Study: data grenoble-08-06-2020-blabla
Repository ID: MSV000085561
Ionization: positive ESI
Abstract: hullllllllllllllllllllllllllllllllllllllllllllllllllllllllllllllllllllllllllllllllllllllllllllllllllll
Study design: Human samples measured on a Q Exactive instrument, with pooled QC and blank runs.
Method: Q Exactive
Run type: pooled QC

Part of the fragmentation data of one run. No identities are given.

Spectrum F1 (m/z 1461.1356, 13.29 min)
(1461.1346,196), (184.0731,999), (124.9998,288), (104.1073,39), (98.9845,53),
(86.0969,439), (71.0736,72), (60.0815,95), (56.0503,19)

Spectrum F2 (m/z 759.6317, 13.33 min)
(185.0766,131), (184.0731,999), (126.0036,14), (124.9998,240), (104.1072,26),
(98.9845,32), (87.1002,52), (86.0969,369), (71.0735,36), (60.0815,77)

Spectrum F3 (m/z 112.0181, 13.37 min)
(112.0183,94), (100.0116,141), (98.0075,936), (97.0099,63), (93.0476,57),
(89.0024,999), (88.0044,158), (82.9105,39), (56.0702,48)

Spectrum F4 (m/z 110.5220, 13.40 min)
(99.0140,35), (98.9615,11), (97.0098,129), (96.0098,159), (95.9481,11),
(90.9485,12), (88.0046,125), (87.0045,999), (77.9992,88), (72.9375,29)

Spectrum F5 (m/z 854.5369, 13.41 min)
(854.5372,453), (222.0886,35), (184.0731,999), (124.9998,211), (104.1072,31),
(98.9845,27), (86.0969,340), (71.0736,39), (60.0815,78), (59.0737,28),
(58.0658,30)

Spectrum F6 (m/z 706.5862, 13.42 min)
(706.5806,350), (186.0776,71), (185.0767,130), (184.0731,999), (127.0041,13),
(126.0031,12), (124.9998,243), (104.1072,27), (98.9845,29), (87.1001,44),
(86.0969,378), (71.0736,38), (60.0815,85)

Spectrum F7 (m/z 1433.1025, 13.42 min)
(1433.1035,224), (184.0731,999), (124.9998,269), (104.1072,32), (98.9845,45),
(86.0969,394), (71.0736,59), (60.0815,89), (56.0502,17)

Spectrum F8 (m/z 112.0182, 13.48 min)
(112.0177,47), (100.0116,174), (98.0076,854), (89.0025,999), (88.0048,81),
(79.9970,55)

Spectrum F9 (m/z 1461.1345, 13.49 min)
(1461.1348,216), (184.0732,999), (124.9999,270), (104.1073,33), (98.9845,54),
(86.0969,411), (71.0736,65), (60.0815,88), (56.0502,18)

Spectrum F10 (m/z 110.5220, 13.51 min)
(99.0138,27), (97.0099,83), (96.0097,129), (88.0047,116), (87.0045,999),
(85.9245,11), (77.9993,75), (72.9379,18)

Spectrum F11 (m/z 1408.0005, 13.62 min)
(1407.9938,224), (185.0768,13), (184.0732,999), (124.9999,241), (104.1073,30),
(98.9845,43), (86.0969,380), (71.0736,59), (60.0815,85), (56.0502,19)

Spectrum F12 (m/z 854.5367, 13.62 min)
(854.5372,485), (222.0886,39), (184.0732,999), (124.9999,218), (104.1073,26),
(98.9845,25), (86.0969,355), (71.0736,39), (60.0815,82), (59.0737,25),
(58.0658,28)

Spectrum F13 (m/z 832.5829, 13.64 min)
(832.5793,708), (185.0764,19), (184.0732,999), (146.9816,55), (124.9999,244),
(104.1073,29), (98.9845,30), (91.0545,10), (86.0969,429), (71.0736,54),
(67.0548,13), (60.0815,81), (58.0658,11), (56.0502,14)

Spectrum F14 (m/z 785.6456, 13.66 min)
(185.0768,105), (184.0732,999), (126.0032,11), (124.9999,259), (104.1072,26),
(98.9845,39), (87.1001,36), (86.0969,395), (71.0736,41), (60.0815,86)

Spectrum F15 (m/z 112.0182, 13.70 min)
(112.0180,86), (100.0116,74), (98.0076,785), (97.0101,126), (93.0578,48),
(89.0025,999), (88.0047,148), (83.0860,50), (62.0373,47)

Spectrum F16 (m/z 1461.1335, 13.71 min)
(1461.1332,194), (185.0767,16), (184.0731,999), (124.9999,290), (104.1073,37),
(98.9845,56), (86.0969,428), (71.0736,64), (60.0815,84), (56.0502,21)

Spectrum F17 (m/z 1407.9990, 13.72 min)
(1407.9933,185), (185.0768,13), (184.0732,999), (124.9999,252), (104.1073,31),
(98.9845,43), (86.0969,372), (71.0736,55), (60.0815,79), (56.0503,15)

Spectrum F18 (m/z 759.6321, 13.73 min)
(185.0766,136), (184.0731,999), (126.0033,12), (124.9998,270), (104.1072,25),
(98.9845,36), (87.1002,53), (86.0969,398), (71.0736,38), (60.0815,95),
(56.0502,10)

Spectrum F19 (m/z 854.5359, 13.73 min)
(854.5372,474), (222.0887,40), (184.0731,999), (124.9998,219), (104.1071,30),
(98.9845,29), (86.0969,357), (71.0736,42), (60.0815,76), (59.0737,26),
(58.0659,27)

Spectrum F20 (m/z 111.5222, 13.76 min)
(100.0117,49), (98.0076,266), (97.0099,901), (89.0025,384), (88.0047,999),
(87.9317,54), (78.9996,71), (60.0663,47), (55.0105,50)

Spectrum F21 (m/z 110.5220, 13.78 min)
(99.0140,15), (97.0100,137), (96.9609,12), (96.9462,18), (96.0098,142),
(90.9693,14), (90.9481,15), (88.0047,162), (87.0046,999), (77.9994,81),
(73.9137,12), (72.9377,19), (68.9942,18), (56.8955,13)

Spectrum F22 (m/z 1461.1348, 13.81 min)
(1461.1335,173), (185.0767,19), (184.0731,999), (124.9998,273), (104.1073,35),
(98.9845,52), (86.0969,414), (71.0736,63), (60.0815,82), (56.0502,19)

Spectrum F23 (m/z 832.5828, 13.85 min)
(832.5784,694), (185.0765,19), (184.0731,999), (146.9815,73), (124.9998,226),
(104.1072,26), (98.9844,31), (86.0969,426), (81.0704,12), (71.0735,54),
(67.0549,12), (60.0815,86), (58.0661,11), (57.0705,15)

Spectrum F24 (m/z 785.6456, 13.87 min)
(185.0766,107), (184.0731,999), (124.9998,252), (104.1073,29), (98.9845,37),
(87.1001,35), (86.0969,381), (71.0736,37), (60.0815,87), (56.0504,10)

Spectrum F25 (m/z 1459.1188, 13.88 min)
(1459.1187,196), (184.0731,999), (124.9998,272), (104.1073,34), (98.9845,54),
(86.0969,414), (71.0736,72), (60.0815,87), (56.0502,20)

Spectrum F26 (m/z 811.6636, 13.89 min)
(185.0767,107), (184.0731,999), (126.0030,12), (124.9998,258), (104.1072,26),
(98.9845,37), (87.1002,38), (86.0969,408), (71.0735,47), (60.0815,85),
(56.0502,12)

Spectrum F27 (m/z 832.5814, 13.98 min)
(832.5787,856), (184.0731,999), (146.9816,110), (124.9999,258), (104.1072,25),
(98.9846,37), (95.0858,25), (86.0969,495), (81.0704,19), (71.0736,57),
(67.0548,24), (60.0815,82), (57.0706,21), (56.0502,19)

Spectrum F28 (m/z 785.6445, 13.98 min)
(185.0768,112), (184.0731,999), (126.0030,11), (124.9998,261), (104.1073,26),
(98.9844,39), (87.1001,39), (86.0969,384), (71.0736,37), (60.0815,93)

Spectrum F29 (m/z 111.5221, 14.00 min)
(100.0113,100), (98.0076,219), (97.0098,693), (89.0024,277), (88.0047,999),
(78.9994,69)

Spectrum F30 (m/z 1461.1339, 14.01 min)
(1461.1340,220), (185.0766,13), (184.0731,999), (124.9998,270), (104.1072,34),
(98.9845,56), (86.0969,400), (71.0736,68), (60.0815,94), (56.0502,20)

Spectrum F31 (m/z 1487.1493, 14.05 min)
(1487.1493,225), (185.0761,20), (184.0731,999), (124.9998,322), (104.1072,34),
(98.9845,68), (86.0969,452), (71.0736,70), (60.0815,93), (56.0502,22)

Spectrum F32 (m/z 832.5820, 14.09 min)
(832.5788,999), (184.0731,923), (146.9815,159), (124.9998,255), (104.1072,22),
(98.9846,30), (95.0859,28), (93.0704,22), (91.0546,28), (86.0969,531),
(71.0737,61), (67.0550,32), (60.0815,81), (57.0706,27)

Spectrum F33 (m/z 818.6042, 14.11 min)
(818.6003,662), (185.0768,11), (184.0732,999), (146.9816,36), (124.9999,250),
(104.1072,28), (98.9844,34), (86.0969,446), (71.0736,50), (60.0815,97),
(57.0706,11)

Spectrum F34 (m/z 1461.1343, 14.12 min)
(1461.1339,197), (185.0765,10), (184.0732,999), (124.9998,272), (104.1073,35),
(98.9845,52), (86.0969,402), (71.0736,65), (60.0815,91), (56.0502,21)

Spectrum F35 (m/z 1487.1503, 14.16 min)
(1487.1493,176), (185.0768,22), (184.0731,999), (124.9998,268), (104.1073,36),
(98.9845,57), (86.0969,383), (71.0735,57), (60.0815,80), (56.0502,19)

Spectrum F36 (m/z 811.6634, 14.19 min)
(186.0775,12), (185.0767,100), (184.0732,999), (146.9815,29), (126.0031,11),
(124.9998,282), (104.1073,28), (98.9845,40), (87.1001,45), (86.0969,425),
(71.0736,45), (60.0815,94), (56.0502,13)

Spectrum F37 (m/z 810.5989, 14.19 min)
(810.5959,710), (185.0765,32), (184.0731,999), (146.9816,47), (124.9998,276),
(104.1074,25), (98.9844,38), (87.1003,12), (86.0969,452), (81.0705,12),
(71.0736,49), (60.0815,86), (57.0706,12), (56.0502,13)

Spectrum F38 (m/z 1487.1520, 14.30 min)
(1487.1489,245), (185.0765,20), (184.0731,999), (124.9998,268), (104.1073,38),
(98.9845,55), (86.0969,427), (71.0736,69), (60.0815,91), (56.0503,22)

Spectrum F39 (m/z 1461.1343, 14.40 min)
(1461.1340,247), (184.0731,999), (124.9998,287), (104.1072,32), (98.9845,58),
(86.0969,428), (71.0736,69), (60.0815,98), (56.0502,21)

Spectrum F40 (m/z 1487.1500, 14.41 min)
(1487.1481,193), (185.0765,22), (184.0731,999), (124.9998,284), (104.1073,38),
(98.9845,58), (86.0969,421), (71.0736,71), (60.0815,96), (56.0502,18)

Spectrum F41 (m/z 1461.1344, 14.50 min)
(1461.1331,224), (184.0731,999), (124.9998,270), (104.1073,34), (98.9845,52),
(86.0969,404), (71.0736,67), (60.0815,84), (56.0502,17)

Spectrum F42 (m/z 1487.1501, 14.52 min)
(1487.1484,221), (185.0767,17), (184.0731,999), (124.9998,271), (104.1071,35),
(98.9845,66), (86.0969,416), (71.0736,63), (60.0815,90), (56.0502,22)

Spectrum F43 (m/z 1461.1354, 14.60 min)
(1461.1333,173), (184.0732,999), (124.9998,262), (104.1072,32), (98.9845,50),
(86.0969,375), (71.0736,60), (60.0815,84), (56.0503,19)

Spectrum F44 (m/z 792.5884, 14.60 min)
(792.5823,741), (651.5303,12), (184.0731,999), (146.9814,53), (124.9998,258),
(104.1073,30), (98.9845,31), (86.0969,465), (85.1017,15), (71.0862,25),
(71.0736,46), (67.0550,14), (60.0815,85), (57.0707,31)

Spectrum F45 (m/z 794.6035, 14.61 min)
(794.6011,622), (185.0767,14), (184.0731,999), (146.9815,72), (124.9998,217),
(104.1073,27), (98.9845,29), (95.0860,11), (86.0969,383), (81.0703,15),
(71.0736,44), (69.0705,13), (60.0815,76), (57.0705,12)

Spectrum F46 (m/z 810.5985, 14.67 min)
(810.5945,999), (185.0772,25), (184.0731,796), (146.9816,129), (124.9998,187),
(104.1072,21), (98.9847,24), (95.0859,24), (86.0969,377), (81.0705,25),
(71.0736,56), (67.0548,21), (60.0815,82), (57.0706,23)

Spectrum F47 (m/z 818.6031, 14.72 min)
(818.6002,601), (184.0731,999), (146.9816,66), (124.9998,261), (104.1072,30),
(98.9844,35), (95.0858,11), (86.0969,459), (71.0736,54), (69.0705,16),
(60.0815,94), (57.0706,17), (56.0502,14), (55.0550,14)

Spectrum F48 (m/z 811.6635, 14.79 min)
(185.0767,108), (184.0731,999), (124.9998,260), (104.1073,27), (98.9845,33),
(87.1001,37), (86.0969,385), (71.0735,45), (60.0815,85), (56.0502,10)

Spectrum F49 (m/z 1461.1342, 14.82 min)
(1461.1344,231), (184.0732,999), (124.9999,259), (104.1074,37), (98.9845,64),
(86.0969,425), (71.0736,66), (60.0815,92), (56.0502,20)

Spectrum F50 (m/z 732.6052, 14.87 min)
(185.0767,36), (184.0731,999), (124.9998,257), (104.1071,29), (98.9845,32),
(87.1003,11), (86.0969,392), (71.0736,38), (60.0815,88)

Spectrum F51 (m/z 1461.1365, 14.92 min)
(1461.1340,239), (184.0731,999), (124.9998,282), (104.1074,38), (98.9845,56),
(86.0969,445), (71.0736,76), (60.0815,99), (56.0502,19)

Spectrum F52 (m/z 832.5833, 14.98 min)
(832.5808,756), (262.2523,16), (184.0731,999), (146.9817,52), (124.9998,236),
(104.1072,22), (98.9846,32), (95.0858,11), (91.0547,11), (86.0969,414),
(71.0736,45), (60.0815,85), (56.0502,14)

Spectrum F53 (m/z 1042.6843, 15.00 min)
(758.5678,539), (184.0732,999), (124.9999,210), (104.1074,22), (98.9845,29),
(86.0969,334), (71.0736,36), (60.0815,77)

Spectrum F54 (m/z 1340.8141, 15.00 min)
(1340.8142,75), (760.5780,109), (759.5709,82), (758.5677,492), (756.5490,11),
(185.0763,21), (184.0732,999), (124.9998,243), (104.1072,22), (98.9844,38),
(86.0969,374), (71.0736,45), (60.0815,86), (56.0502,13)

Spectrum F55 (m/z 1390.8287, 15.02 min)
(1390.8254,155), (810.5967,130), (809.5801,46), (808.5786,184), (807.5717,112),
(806.5662,604), (185.0768,45), (184.0732,999), (146.9818,241), (124.9999,226),
(86.0970,486), (81.0705,47), (71.0736,89), (60.0815,71)

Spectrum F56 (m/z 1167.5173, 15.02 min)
(1167.5178,176), (869.3837,51), (583.2542,999), (565.2455,31), (299.1385,191),
(297.1229,929), (269.1280,89), (253.1336,32), (238.1093,67), (237.1019,72),
(227.1169,32), (225.1019,43), (210.1147,36), (209.1070,77)

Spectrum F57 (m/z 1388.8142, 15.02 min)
(1388.8110,135), (808.5781,183), (807.5697,100), (806.5673,405), (804.5493,88),
(184.0732,999), (146.9815,198), (124.9999,250), (98.9844,49), (95.0859,43),
(86.0969,514), (71.0736,89), (67.0549,51), (60.0815,90)

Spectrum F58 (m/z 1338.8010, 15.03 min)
(1338.7997,23), (780.5490,75), (758.5678,738), (756.5497,25), (754.5394,14),
(184.0732,999), (146.9818,45), (124.9999,201), (104.1073,24), (98.9845,28),
(86.0969,355), (71.0736,40), (60.0816,69), (56.0502,13)

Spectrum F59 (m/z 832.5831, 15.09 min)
(832.5807,809), (184.0731,999), (146.9814,74), (124.9998,249), (104.1072,30),
(98.9844,33), (95.0860,11), (91.0547,11), (86.0969,466), (81.0703,13),
(71.0735,58), (67.0548,12), (60.0815,86), (56.0502,15)

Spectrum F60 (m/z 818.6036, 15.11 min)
(818.6025,599), (806.5659,12), (184.0731,999), (146.9814,42), (124.9998,274),
(104.1073,31), (98.9843,37), (86.0969,481), (81.0703,11), (71.0736,51),
(60.0815,90), (57.0705,14), (56.0502,11), (55.0549,11)

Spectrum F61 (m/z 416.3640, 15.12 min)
(416.3640,965), (205.1223,21), (191.1065,143), (164.0831,27), (163.1112,14),
(163.0746,16), (152.0833,56), (151.0752,999), (150.0675,177), (135.0800,20),
(123.0805,62), (122.0727,51), (107.0496,29), (95.0858,37)

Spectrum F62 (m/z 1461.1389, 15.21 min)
(185.0766,64), (184.0731,999), (124.9998,267), (104.1073,35), (98.9845,50),
(87.0999,18), (86.0969,397), (71.0736,62), (60.0815,83), (56.0500,14)

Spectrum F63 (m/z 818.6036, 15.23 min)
(818.6004,735), (807.5721,18), (806.5737,16), (184.0731,999), (146.9814,87),
(124.9998,241), (104.1071,31), (98.9844,31), (95.0856,16), (86.0969,452),
(71.0736,59), (69.0704,17), (60.0815,86), (57.0706,28)

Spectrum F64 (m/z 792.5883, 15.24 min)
(792.5844,584), (780.5505,15), (184.0731,999), (146.9816,25), (124.9998,273),
(104.1073,30), (98.9844,31), (86.0969,436), (81.0702,12), (71.0735,44),
(67.0548,13), (60.0815,94), (57.0706,12), (56.0501,13)

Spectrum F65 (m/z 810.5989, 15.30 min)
(810.5961,769), (186.0774,10), (185.0766,27), (184.0731,999), (146.9814,34),
(124.9998,262), (104.1072,26), (98.9845,34), (87.1003,12), (86.0969,416),
(71.0736,51), (60.0815,87), (56.0503,11)

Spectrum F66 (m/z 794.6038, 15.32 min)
(794.6025,543), (781.5535,27), (780.5500,39), (185.0763,14), (184.0731,999),
(146.9815,80), (124.9998,226), (104.1073,32), (98.9844,29), (95.0858,17),
(86.0969,405), (71.0736,52), (67.0549,16), (60.0815,80)

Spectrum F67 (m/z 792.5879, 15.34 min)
(792.5831,675), (780.5479,33), (184.0732,999), (146.9815,76), (124.9999,269),
(104.1073,26), (98.9846,36), (86.0969,498), (81.0705,19), (71.0862,26),
(71.0736,62), (67.0549,19), (60.0815,79), (57.0707,33)

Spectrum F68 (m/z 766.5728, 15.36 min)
(766.5710,706), (725.5550,34), (625.5140,53), (184.0732,999), (146.9816,53),
(124.9999,253), (98.9844,31), (91.0545,27), (86.0969,457), (81.0704,29),
(71.0736,49), (67.0549,36), (60.0815,81), (57.0707,31)

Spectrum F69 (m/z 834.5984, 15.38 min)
(834.5966,757), (184.0731,999), (146.9815,62), (124.9998,306), (104.1073,35),
(98.9845,41), (95.0860,10), (86.0969,543), (71.0736,61), (67.0550,12),
(60.0815,108), (56.0502,16)

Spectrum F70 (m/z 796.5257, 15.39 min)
(796.5327,909), (185.0767,46), (184.0731,999), (162.9556,71), (146.9815,74),
(124.9998,253), (104.1071,32), (98.9845,34), (86.0969,613), (71.0736,94),
(67.0549,26), (60.0815,83), (57.0706,30), (56.0503,32)

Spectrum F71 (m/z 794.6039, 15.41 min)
(794.6016,549), (781.5510,37), (780.5492,57), (184.0731,999), (146.9816,127),
(124.9998,242), (104.1073,30), (98.9844,29), (95.0859,26), (86.0969,465),
(81.0704,34), (71.0736,56), (67.0549,29), (60.0815,86)

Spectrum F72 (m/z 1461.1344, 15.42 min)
(1461.1338,209), (184.0731,999), (124.9998,297), (104.1073,40), (98.9844,64),
(86.0969,479), (71.0735,72), (60.0815,95), (56.0502,21)

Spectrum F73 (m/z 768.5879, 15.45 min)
(768.5815,633), (627.5312,75), (184.0731,999), (146.9816,41), (124.9998,226),
(104.1072,34), (98.9845,34), (95.0859,33), (86.0969,419), (81.0704,33),
(71.0861,32), (71.0736,50), (60.0815,87), (57.0707,49)

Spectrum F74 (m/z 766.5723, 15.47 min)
(766.5682,689), (725.5558,56), (625.5137,114), (184.0731,999), (146.9814,48),
(124.9998,243), (95.0859,38), (91.0546,40), (86.0969,432), (81.0704,45),
(71.0736,54), (67.0549,46), (60.0815,86), (57.0706,45)

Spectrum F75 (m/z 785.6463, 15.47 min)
(185.0767,107), (184.0731,999), (124.9998,233), (104.1073,25), (98.9844,28),
(87.1002,39), (86.0969,362), (71.0735,35), (60.0815,80), (56.0502,10)

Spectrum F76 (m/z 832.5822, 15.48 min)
(832.5793,999), (184.0731,811), (146.9815,159), (124.9998,214), (98.9845,30),
(95.0857,28), (91.0546,32), (86.0969,460), (81.0703,27), (71.0861,21),
(71.0735,63), (67.0549,26), (60.0815,59), (57.0706,24)

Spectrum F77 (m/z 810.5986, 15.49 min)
(810.5957,660), (185.0766,28), (184.0731,999), (146.9814,32), (124.9998,238),
(104.1073,23), (98.9845,36), (86.0969,423), (71.0736,41), (60.0815,86),
(56.0502,10)

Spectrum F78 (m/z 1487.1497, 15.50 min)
(1487.1479,233), (185.0766,20), (184.0731,999), (124.9998,281), (104.1073,38),
(98.9845,58), (86.0969,436), (71.0736,74), (60.0815,92), (56.0502,20)

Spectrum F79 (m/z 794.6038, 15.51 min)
(794.6025,633), (781.5515,17), (780.5493,25), (185.0769,14), (184.0731,999),
(146.9816,42), (124.9998,252), (104.1072,33), (98.9846,34), (86.0969,424),
(71.0735,45), (67.0548,16), (60.0815,91), (56.0503,12)

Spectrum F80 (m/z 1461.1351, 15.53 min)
(1461.1343,228), (184.0732,999), (124.9999,275), (104.1073,36), (98.9845,56),
(86.0969,421), (71.0736,72), (60.0815,89), (56.0503,20)

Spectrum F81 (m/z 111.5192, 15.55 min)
(106.0150,76), (100.0116,96), (98.0077,264), (97.0099,876), (89.0023,384),
(88.0046,999), (79.9976,26), (78.9995,65)

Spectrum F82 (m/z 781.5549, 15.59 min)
(781.5524,999), (185.0767,101), (184.0731,911), (146.9815,106), (124.9998,257),
(104.1072,40), (98.9845,35), (95.0859,26), (87.1001,51), (86.0969,462),
(81.0705,29), (71.0736,57), (67.0549,28), (60.0815,87)

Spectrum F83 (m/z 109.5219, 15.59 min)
(98.0140,31), (96.0097,147), (87.0045,999), (86.0068,57), (84.0034,14),
(77.9992,73), (74.9982,17), (72.9378,18), (68.9941,12)

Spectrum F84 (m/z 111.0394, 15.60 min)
(106.0150,88), (100.0115,125), (99.0137,111), (97.0099,824), (96.0096,55),
(88.0046,999), (87.0044,339), (78.9994,86), (74.0724,31), (59.9732,33),
(57.9356,40)

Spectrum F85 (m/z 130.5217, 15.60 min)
(128.9511,82), (126.9720,174), (120.0235,86), (119.9512,49), (118.9432,49),
(108.0230,668), (97.0158,237), (97.0079,144), (94.0126,198), (85.0073,999),
(84.0810,52), (83.9302,52), (76.0017,105), (67.9354,232)

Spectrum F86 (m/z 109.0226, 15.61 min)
(109.0225,50), (98.0138,124), (96.0096,50), (95.0121,118), (89.0084,19),
(88.9524,21), (87.0045,369), (86.0069,999), (77.9993,15), (77.0016,88),
(74.9982,67), (71.9408,18), (70.9424,23), (65.9930,20)

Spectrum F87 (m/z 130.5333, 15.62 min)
(128.9512,65), (126.9717,141), (120.0237,58), (118.9433,59), (108.0230,520),
(97.0159,233), (97.0086,228), (94.0125,138), (88.0049,82), (85.0073,999),
(84.0814,83), (78.9977,62), (67.9355,235), (51.9408,65)

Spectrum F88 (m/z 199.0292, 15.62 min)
(176.0132,387), (158.9611,96), (158.0026,588), (148.0183,135), (146.9611,112),
(135.9454,64), (130.0077,82), (128.9507,168), (125.0026,999), (106.9922,551),
(97.0080,200), (78.9976,133), (74.0970,51), (55.9352,108)

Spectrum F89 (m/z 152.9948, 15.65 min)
(135.9699,136), (129.9790,125), (117.9596,206), (112.0181,688), (111.9685,185),
(111.0204,143), (101.0113,146), (100.0146,261), (98.0076,725), (97.0099,195),
(89.0024,999), (88.0047,221), (70.9585,185), (70.9424,157)

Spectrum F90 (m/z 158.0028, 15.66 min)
(158.0026,29), (153.9558,30), (148.0182,145), (146.9610,48), (135.9453,31),
(130.0079,66), (128.9506,50), (125.0025,999), (120.0237,52), (112.1122,51),
(106.9922,288), (97.0080,367), (78.9976,154), (55.9352,86)

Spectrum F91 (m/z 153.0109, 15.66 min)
(135.9699,131), (129.9790,114), (117.9596,193), (112.0181,675), (111.9685,220),
(111.0204,105), (101.0115,140), (100.0146,261), (98.0076,694), (97.0099,189),
(89.0024,999), (88.0047,229), (70.9585,189), (70.9425,176)
